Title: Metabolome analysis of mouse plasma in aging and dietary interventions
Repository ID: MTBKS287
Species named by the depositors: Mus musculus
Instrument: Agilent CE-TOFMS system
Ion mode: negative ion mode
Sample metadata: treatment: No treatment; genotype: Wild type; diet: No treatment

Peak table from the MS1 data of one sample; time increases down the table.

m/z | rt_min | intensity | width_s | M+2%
61.190 | 5.30 | 2.4e3 | 7 | -
121.721 | 5.30 | 1.6e3 | 12 | -
123.994 | 5.31 | 2.0e3 | 11 | -
120.882 | 5.32 | 2.8e3 | 4 | -
152.064 | 5.32 | 2.1e3 | 8 | -
59.914 | 5.34 | 7.8e3 | 8 | -
58.643 | 5.34 | 3.7e3 | 4 | -
119.556 | 5.37 | 1.6e4 | 5 | -
92.133 | 5.38 | 1.1e4 | 7 | -
60.185 | 5.38 | 6.7e3 | 9 | -
59.983 | 5.39 | 1.6e4 | 28 | -
59.608 | 5.41 | 1.6e4 | 9 | -
118.680 | 5.41 | 1.9e3 | 7 | -
120.173 | 5.43 | 7.8e3 | 9 | -
77.024 | 5.43 | 1.6e3 | 7 | -
59.779 | 5.44 | 1.0e4 | 6 | -
118.426 | 5.44 | 2.1e3 | 6 | -
121.387 | 5.44 | 2.1e3 | 7 | -
61.163 | 5.46 | 2.3e3 | 8 | -
118.717 | 5.46 | 1.7e3 | 11 | -
60.383 | 5.49 | 4.7e3 | 5 | -
61.564 | 5.49 | 1.7e3 | 5 | -
119.989 | 5.50 | 6.2e3 | 6 | -
92.336 | 5.50 | 3.1e3 | 8 | -
120.843 | 5.52 | 2.7e3 | 5 | -
59.707 | 5.53 | 1.2e4 | 7 | -
155.004 | 5.54 | 1.8e3 | 85 | -
137.048 | 5.56 | 2.2e3 | 11 | -
294.976 | 5.56 | 1.7e3 | 15 | -
92.191 | 5.57 | 5.4e3 | 40 | -
118.465 | 5.57 | 2.0e3 | 6 | -
58.856 | 5.58 | 4.1e3 | 5 | -
118.363 | 5.58 | 2.0e3 | 11 | -
60.320 | 5.59 | 5.1e3 | 9 | -
60.890 | 5.59 | 2.6e3 | 6 | -
123.994 | 5.59 | 1.9e3 | 7 | -
92.133 | 5.60 | 1.1e4 | 7 | -
119.982 | 5.60 | 6.5e3 | 7 | -
60.546 | 5.62 | 3.8e3 | 3 | -
92.314 | 5.62 | 3.3e3 | 7 | -
118.717 | 5.62 | 1.6e3 | 5 | -
60.185 | 5.63 | 6.6e3 | 4 | -
60.492 | 5.63 | 4.1e3 | 6 | -
77.995 | 5.64 | 4.4e3 | 194 | -
120.652 | 5.64 | 3.1e3 | 7 | -
60.764 | 5.64 | 3.0e3 | 7 | -
121.137 | 5.67 | 2.9e3 | 5 | -
59.761 | 5.71 | 1.1e4 | 6 | -
120.805 | 5.71 | 2.8e3 | 5 | -
61.150 | 5.71 | 2.4e3 | 10 | -
121.651 | 5.71 | 1.6e3 | 6 | -
58.883 | 5.75 | 4.1e3 | 6 | -
120.626 | 5.76 | 3.2e3 | 8 | -
58.803 | 5.77 | 4.1e3 | 5 | -
120.511 | 5.77 | 3.8e3 | 6 | -
120.396 | 5.78 | 4.6e3 | 6 | -
117.959 | 5.80 | 1.5e3 | 4 | -
60.185 | 5.81 | 6.6e3 | 9 | -
152.060 | 5.81 | 2.2e3 | 7 | -
150.048 | 5.81 | 1.9e3 | 43 | -
58.781 | 5.82 | 4.2e3 | 4 | -
61.254 | 5.82 | 2.3e3 | 4 | -
61.454 | 5.82 | 1.8e3 | 8 | -
123.994 | 5.83 | 2.0e3 | 8 | -
58.941 | 5.85 | 4.7e3 | 6 | -
58.972 | 5.85 | 4.2e3 | 4 | -
58.607 | 5.86 | 3.7e3 | 5 | -
61.423 | 5.86 | 1.9e3 | 8 | -
118.927 | 5.86 | 1.7e3 | 12 | -
118.439 | 5.87 | 2.0e3 | 8 | -
77.023 | 5.87 | 1.7e3 | 21 | -
119.912 | 5.88 | 7.2e3 | 5 | -
92.582 | 5.88 | 1.6e3 | 6 | -
92.314 | 5.89 | 3.4e3 | 9 | -
61.724 | 5.89 | 1.5e3 | 7 | -
59.983 | 5.90 | 1.6e4 | 13 | -
92.133 | 5.90 | 1.1e4 | 4 | -
92.163 | 5.90 | 5.7e3 | 4 | -
118.256 | 5.90 | 2.1e3 | 5 | -
118.521 | 5.90 | 1.9e3 | 3 | -
92.549 | 5.90 | 1.8e3 | 5 | -
61.482 | 5.90 | 1.7e3 | 5 | -
58.821 | 5.91 | 4.2e3 | 8 | -
123.994 | 5.92 | 2.1e3 | 5 | -
60.185 | 5.93 | 6.6e3 | 5 | -
134.044 | 5.93 | 2.7e3 | 148 | -
59.937 | 5.95 | 7.6e3 | 5 | -
122.046 | 5.95 | 2.8e3 | 5 | -
120.856 | 5.97 | 2.6e3 | 5 | -
144.996 | 5.97 | 2.1e3 | 100 | -
61.545 | 5.97 | 1.9e3 | 6 | -
118.832 | 5.97 | 1.6e3 | 4 | -
120.249 | 5.98 | 5.5e3 | 5 | -
60.596 | 5.99 | 3.7e3 | 6 | -
61.436 | 6.00 | 1.8e3 | 7 | -
118.958 | 6.00 | 1.7e3 | 9 | -
121.689 | 6.00 | 1.6e3 | 9 | -
61.263 | 6.01 | 2.1e3 | 9 | -
118.495 | 6.01 | 1.9e3 | 5 | -
59.720 | 6.02 | 1.2e4 | 5 | -
59.819 | 6.02 | 9.6e3 | 6 | -
60.184 | 6.02 | 6.8e3 | 4 | -
120.620 | 6.03 | 3.4e3 | 5 | -
61.473 | 6.05 | 1.7e3 | 8 | -
59.980 | 6.06 | 1.5e4 | 5 | -
59.950 | 6.06 | 7.6e3 | 5 | -
58.572 | 6.07 | 3.1e3 | 5 | -
59.761 | 6.08 | 1.1e4 | 11 | -
60.093 | 6.08 | 1.0e4 | 19 | -
120.473 | 6.08 | 3.8e3 | 3 | -
60.931 | 6.08 | 2.5e3 | 5 | -
194.988 | 6.08 | 2.0e3 | 11 | -
118.540 | 6.08 | 1.8e3 | 6 | -
58.879 | 6.09 | 4.0e3 | 5 | -
120.984 | 6.09 | 2.3e3 | 7 | -
118.958 | 6.09 | 1.6e3 | 4 | -
122.037 | 6.10 | 2.6e3 | 9 | -
58.825 | 6.11 | 4.1e3 | 8 | -
152.064 | 6.12 | 2.5e3 | 23 | -
118.775 | 6.12 | 1.7e3 | 6 | -
120.626 | 6.15 | 3.4e3 | 11 | -
61.455 | 6.15 | 1.8e3 | 6 | -
58.564 | 6.16 | 3.1e3 | 4 | -
92.133 | 6.17 | 1.1e4 | 6 | -
92.403 | 6.17 | 2.7e3 | 6 | -
61.486 | 6.17 | 1.8e3 | 6 | -
119.943 | 6.19 | 6.9e3 | 4 | -
121.202 | 6.19 | 2.4e3 | 6 | -
121.368 | 6.19 | 2.0e3 | 7 | -
152.059 | 6.19 | 1.9e3 | 7 | -
106.022 | 6.19 | 1.9e3 | 32 | -
118.414 | 6.19 | 1.8e3 | 9 | -
60.157 | 6.20 | 7.1e3 | 8 | -
123.989 | 6.21 | 2.2e3 | 5 | -
60.682 | 6.22 | 3.2e3 | 7 | -
118.819 | 6.22 | 1.6e3 | 6 | -
65.999 | 6.24 | 1.6e3 | 18 | -
60.121 | 6.25 | 9.0e3 | 13 | -
58.937 | 6.25 | 4.7e3 | 10 | -
119.682 | 6.26 | 1.2e4 | 3 | -
58.843 | 6.27 | 4.2e3 | 7 | -
682.023 | 6.27 | 1.6e3 | 61 | -
61.678 | 6.27 | 1.5e3 | 7 | -
60.184 | 6.28 | 6.7e3 | 38 | -
120.895 | 6.28 | 2.5e3 | 7 | -
119.854 | 6.29 | 7.9e3 | 5 | -
121.727 | 6.29 | 1.6e3 | 4 | -
155.004 | 6.30 | 1.7e3 | 37 | -
122.037 | 6.31 | 2.6e3 | 5 | -
121.343 | 6.31 | 2.1e3 | 5 | -
121.381 | 6.31 | 2.0e3 | 7 | -
61.359 | 6.32 | 1.9e3 | 5 | -
59.983 | 6.34 | 1.6e4 | 19 | -
92.162 | 6.34 | 5.7e3 | 6 | -
61.714 | 6.34 | 1.5e3 | 5 | -
120.173 | 6.35 | 7.2e3 | 6 | -
60.736 | 6.35 | 3.0e3 | 7 | -
60.148 | 6.37 | 7.2e3 | 9 | -
121.433 | 6.37 | 1.8e3 | 5 | -
61.655 | 6.37 | 1.6e3 | 5 | -
60.695 | 6.38 | 3.1e3 | 6 | -
91.035 | 6.38 | 2.1e3 | 5 | -
60.347 | 6.39 | 4.8e3 | 7 | -
60.130 | 6.42 | 8.6e3 | 8 | -
60.945 | 6.42 | 2.6e3 | 5 | -
61.090 | 6.44 | 3.1e3 | 13 | -
152.060 | 6.44 | 2.0e3 | 3 | -
118.895 | 6.45 | 1.6e3 | 8 | -
118.629 | 6.46 | 1.8e3 | 5 | -
92.133 | 6.47 | 1.1e4 | 24 | -
155.000 | 6.47 | 1.5e3 | 7 | -
118.889 | 6.48 | 1.6e3 | 5 | -
58.937 | 6.49 | 4.7e3 | 5 | -
121.573 | 6.49 | 1.6e3 | 7 | -
119.975 | 6.50 | 6.5e3 | 5 | -
60.229 | 6.51 | 6.2e3 | 8 | -
61.587 | 6.54 | 1.7e3 | 9 | -
60.315 | 6.55 | 5.3e3 | 5 | -
120.908 | 6.55 | 2.6e3 | 8 | -
58.892 | 6.57 | 4.0e3 | 7 | -
119.873 | 6.58 | 7.5e3 | 7 | -
120.390 | 6.58 | 4.6e3 | 7 | -
150.048 | 6.58 | 1.8e3 | 21 | -
60.854 | 6.59 | 2.6e3 | 5 | -
61.418 | 6.59 | 1.8e3 | 5 | -
137.048 | 6.60 | 2.3e3 | 109 | -
92.537 | 6.60 | 1.9e3 | 5 | -
92.219 | 6.62 | 4.6e3 | 11 | -
61.614 | 6.62 | 1.6e3 | 6 | -
60.261 | 6.64 | 5.8e3 | 7 | -
118.490 | 6.64 | 1.8e3 | 5 | -
91.035 | 6.65 | 1.9e3 | 10 | -
61.386 | 6.65 | 1.9e3 | 5 | -
61.163 | 6.66 | 2.5e3 | 9 | -
62.028 | 6.66 | 2.3e3 | 8 | -
121.522 | 6.66 | 1.8e3 | 5 | -
59.983 | 6.68 | 1.6e4 | 28 | -
59.954 | 6.68 | 7.4e3 | 7 | -
58.741 | 6.68 | 4.3e3 | 5 | -
58.870 | 6.68 | 4.3e3 | 4 | -
118.553 | 6.68 | 1.8e3 | 8 | -
60.166 | 6.69 | 6.8e3 | 6 | -
92.191 | 6.69 | 5.0e3 | 40 | -
92.303 | 6.69 | 3.3e3 | 5 | -
120.959 | 6.69 | 2.6e3 | 9 | -
144.996 | 6.69 | 2.1e3 | 33 | -
121.375 | 6.69 | 1.9e3 | 5 | -
60.148 | 6.70 | 7.1e3 | 5 | -
118.369 | 6.71 | 1.9e3 | 5 | -
59.761 | 6.74 | 1.1e4 | 8 | -
120.243 | 6.74 | 5.7e3 | 5 | -
118.332 | 6.75 | 2.0e3 | 7 | -
58.776 | 6.76 | 4.1e3 | 5 | -
123.989 | 6.76 | 2.1e3 | 21 | -
118.755 | 6.76 | 1.6e3 | 6 | -
194.989 | 6.77 | 2.3e3 | 7 | -
121.689 | 6.78 | 1.6e3 | 3 | -
92.314 | 6.79 | 3.3e3 | 6 | -
120.971 | 6.79 | 2.6e3 | 7 | -
121.650 | 6.79 | 1.5e3 | 5 | -
118.515 | 6.80 | 2.0e3 | 5 | -
60.094 | 6.81 | 1.0e4 | 4 | -
92.425 | 6.81 | 2.4e3 | 6 | -
150.044 | 6.81 | 1.8e3 | 12 | -
61.747 | 6.81 | 1.5e3 | 5 | -
122.046 | 6.84 | 2.7e3 | 5 | -
120.907 | 6.84 | 2.5e3 | 5 | -
92.627 | 6.84 | 1.5e3 | 6 | -
60.419 | 6.86 | 4.4e3 | 7 | -
123.993 | 6.87 | 2.1e3 | 17 | -
118.135 | 6.87 | 1.9e3 | 5 | -
120.997 | 6.88 | 2.3e3 | 6 | -
194.984 | 6.88 | 2.1e3 | 6 | -
60.501 | 6.89 | 3.9e3 | 7 | -
120.856 | 6.89 | 2.7e3 | 5 | -
61.090 | 6.91 | 3.0e3 | 5 | -
120.243 | 6.93 | 5.8e3 | 5 | -
91.035 | 6.93 | 2.7e3 | 8 | -
77.023 | 6.93 | 1.9e3 | 26 | -
294.982 | 6.93 | 1.8e3 | 200 | -
150.048 | 6.94 | 1.9e3 | 57 | -
118.603 | 6.94 | 1.9e3 | 5 | -
60.790 | 6.95 | 2.8e3 | 7 | -
121.650 | 6.95 | 1.6e3 | 5 | -
92.498 | 6.96 | 2.3e3 | 6 | -
65.999 | 6.96 | 1.5e3 | 8 | -
59.982 | 6.97 | 1.7e4 | 13 | -
92.147 | 6.97 | 1.1e4 | 7 | -
60.166 | 6.97 | 6.9e3 | 11 | -
124.036 | 6.98 | 2.5e3 | 89 | -
60.275 | 6.99 | 5.5e3 | 4 | -
144.996 | 6.99 | 2.0e3 | 17 | -
121.330 | 7.01 | 2.1e3 | 7 | -
60.139 | 7.03 | 7.9e3 | 7 | -
58.785 | 7.04 | 4.3e3 | 3 | -
61.600 | 7.05 | 1.7e3 | 12 | -
92.700 | 7.05 | 1.5e3 | 4 | -
59.896 | 7.06 | 8.7e3 | 7 | -
682.023 | 7.06 | 1.6e3 | 23 | -
61.263 | 7.07 | 2.2e3 | 5 | -
118.882 | 7.07 | 1.6e3 | 5 | -
60.587 | 7.08 | 3.8e3 | 8 | -
61.747 | 7.08 | 1.6e3 | 11 | -
60.093 | 7.10 | 1.0e4 | 29 | -
121.291 | 7.10 | 2.0e3 | 10 | -
96.970 | 7.10 | 1.6e3 | 9 | -
92.661 | 7.10 | 1.5e3 | 5 | -
61.117 | 7.11 | 2.8e3 | 5 | -
152.060 | 7.13 | 2.1e3 | 58 | -
123.990 | 7.13 | 1.8e3 | 3 | -
61.090 | 7.14 | 3.2e3 | 12 | -
61.418 | 7.14 | 1.8e3 | 7 | -
60.185 | 7.15 | 7.0e3 | 30 | -
58.919 | 7.15 | 4.0e3 | 5 | -
92.426 | 7.15 | 2.6e3 | 5 | -
60.945 | 7.15 | 2.5e3 | 7 | -
120.985 | 7.15 | 2.5e3 | 11 | -
194.984 | 7.15 | 2.2e3 | 9 | -
121.420 | 7.15 | 1.8e3 | 6 | -
92.292 | 7.16 | 3.8e3 | 7 | -
60.379 | 7.17 | 4.8e3 | 7 | -
61.765 | 7.17 | 1.5e3 | 5 | -
120.856 | 7.18 | 2.7e3 | 5 | -
61.705 | 7.18 | 1.6e3 | 9 | -
155.004 | 7.19 | 1.8e3 | 47 | -
92.258 | 7.20 | 3.8e3 | 4 | -
194.989 | 7.20 | 2.1e3 | 3 | -
118.705 | 7.20 | 1.7e3 | 5 | -
119.784 | 7.21 | 9.2e3 | 5 | -
58.821 | 7.21 | 4.4e3 | 4 | -
61.669 | 7.21 | 1.5e3 | 5 | -
60.673 | 7.23 | 3.3e3 | 7 | -
92.133 | 7.24 | 1.1e4 | 13 | -
92.162 | 7.24 | 5.7e3 | 5 | -
92.493 | 7.24 | 2.1e3 | 7 | -
61.491 | 7.24 | 1.7e3 | 5 | -
60.121 | 7.25 | 8.8e3 | 5 | -
120.460 | 7.25 | 4.2e3 | 5 | -
120.550 | 7.25 | 3.5e3 | 6 | -
194.984 | 7.25 | 2.3e3 | 13 | -
123.990 | 7.25 | 1.8e3 | 3 | -
120.211 | 7.26 | 6.3e3 | 8 | -
118.768 | 7.26 | 1.6e3 | 7 | -
92.191 | 7.27 | 5.1e3 | 18 | -
121.381 | 7.27 | 2.0e3 | 5 | -
60.347 | 7.28 | 5.2e3 | 5 | -
60.401 | 7.28 | 4.5e3 | 5 | -
61.158 | 7.28 | 2.4e3 | 8 | -
144.997 | 7.30 | 2.0e3 | 28 | -
118.540 | 7.30 | 2.0e3 | 5 | -
118.984 | 7.30 | 1.8e3 | 9 | -
119.771 | 7.32 | 9.3e3 | 11 | -
59.918 | 7.32 | 8.2e3 | 5 | -
60.311 | 7.32 | 5.3e3 | 7 | -
61.884 | 7.32 | 1.5e3 | 5 | -
59.896 | 7.33 | 8.0e3 | 6 | -
152.064 | 7.34 | 2.3e3 | 9 | -
92.191 | 7.35 | 5.1e3 | 18 | -
58.758 | 7.35 | 4.3e3 | 7 | -
60.600 | 7.35 | 3.6e3 | 5 | -
155.000 | 7.35 | 1.5e3 | 15 | -
121.420 | 7.36 | 1.9e3 | 3 | -
121.471 | 7.36 | 1.8e3 | 10 | -
60.582 | 7.37 | 3.6e3 | 6 | -
120.173 | 7.38 | 7.3e3 | 6 | -
121.176 | 7.38 | 2.6e3 | 13 | -
120.498 | 7.39 | 3.9e3 | 5 | -
121.535 | 7.40 | 1.7e3 | 7 | -
60.148 | 7.42 | 7.1e3 | 5 | -
58.968 | 7.44 | 4.4e3 | 4 | -
60.618 | 7.45 | 3.6e3 | 7 | -
120.173 | 7.46 | 7.0e3 | 4 | -
118.414 | 7.46 | 1.9e3 | 7 | -
194.989 | 7.47 | 2.1e3 | 7 | -
119.746 | 7.49 | 1.0e4 | 6 | -
120.269 | 7.49 | 5.3e3 | 5 | -
60.383 | 7.49 | 4.6e3 | 3 | -
92.218 | 7.50 | 4.9e3 | 7 | -
61.181 | 7.53 | 2.2e3 | 3 | -
60.166 | 7.54 | 7.1e3 | 23 | -
120.384 | 7.54 | 4.7e3 | 5 | -
120.952 | 7.55 | 2.4e3 | 5 | -
152.064 | 7.55 | 1.9e3 | 11 | -
121.426 | 7.56 | 1.9e3 | 5 | -
61.692 | 7.56 | 1.6e3 | 9 | -
61.382 | 7.57 | 1.9e3 | 9 | -
60.184 | 7.58 | 7.0e3 | 11 | -
60.202 | 7.58 | 6.6e3 | 3 | -
58.919 | 7.58 | 4.2e3 | 11 | -
58.696 | 7.58 | 4.0e3 | 5 | -
61.131 | 7.58 | 2.5e3 | 5 | -
194.984 | 7.58 | 2.0e3 | 10 | -
60.093 | 7.59 | 1.0e4 | 15 | -
119.988 | 7.59 | 6.2e3 | 6 | -
92.147 | 7.62 | 1.1e4 | 5 | -
60.496 | 7.64 | 4.3e3 | 7 | -
59.895 | 7.66 | 8.8e3 | 4 | -
61.354 | 7.66 | 1.9e3 | 7 | -
120.588 | 7.68 | 3.5e3 | 8 | -
194.989 | 7.68 | 1.9e3 | 9 | -
91.039 | 7.68 | 1.7e3 | 5 | -
118.965 | 7.69 | 1.8e3 | 7 | -
59.980 | 7.70 | 1.6e4 | 11 | -
120.684 | 7.70 | 3.1e3 | 11 | -
92.163 | 7.72 | 5.5e3 | 5 | -
61.409 | 7.72 | 1.9e3 | 9 | -
61.601 | 7.72 | 1.6e3 | 5 | -
92.133 | 7.74 | 1.1e4 | 7 | -
92.314 | 7.75 | 3.3e3 | 9 | -
92.292 | 7.76 | 3.4e3 | 5 | -
120.991 | 7.76 | 2.3e3 | 9 | -
134.048 | 7.76 | 2.1e3 | 8 | -
121.387 | 7.76 | 2.0e3 | 7 | -
120.850 | 7.77 | 2.6e3 | 6 | -
137.048 | 7.77 | 1.7e3 | 12 | -
92.571 | 7.78 | 1.9e3 | 11 | -
92.638 | 7.78 | 1.5e3 | 3 | -
60.185 | 7.79 | 6.9e3 | 13 | -
121.471 | 7.80 | 1.7e3 | 7 | -
60.383 | 7.82 | 4.8e3 | 7 | -
152.060 | 7.83 | 1.7e3 | 23 | -
60.130 | 7.84 | 8.6e3 | 7 | -
92.191 | 7.84 | 5.0e3 | 38 | -
121.567 | 7.84 | 1.6e3 | 5 | -
92.163 | 7.85 | 5.6e3 | 3 | -
60.279 | 7.86 | 5.8e3 | 5 | -
120.408 | 7.86 | 4.3e3 | 4 | -
120.549 | 7.86 | 3.6e3 | 4 | -
58.767 | 7.87 | 4.2e3 | 3 | -
61.382 | 7.87 | 1.9e3 | 5 | -
128.999 | 7.87 | 1.9e3 | 19 | -
118.831 | 7.87 | 1.5e3 | 3 | -
118.863 | 7.88 | 1.6e3 | 7 | -
60.936 | 7.92 | 2.6e3 | 6 | -
121.433 | 7.92 | 1.8e3 | 10 | -
118.679 | 7.92 | 1.6e3 | 7 | -
121.208 | 7.93 | 2.2e3 | 7 | -
137.048 | 7.93 | 1.6e3 | 13 | -
60.248 | 7.94 | 5.7e3 | 3 | -
61.236 | 7.94 | 2.2e3 | 7 | -
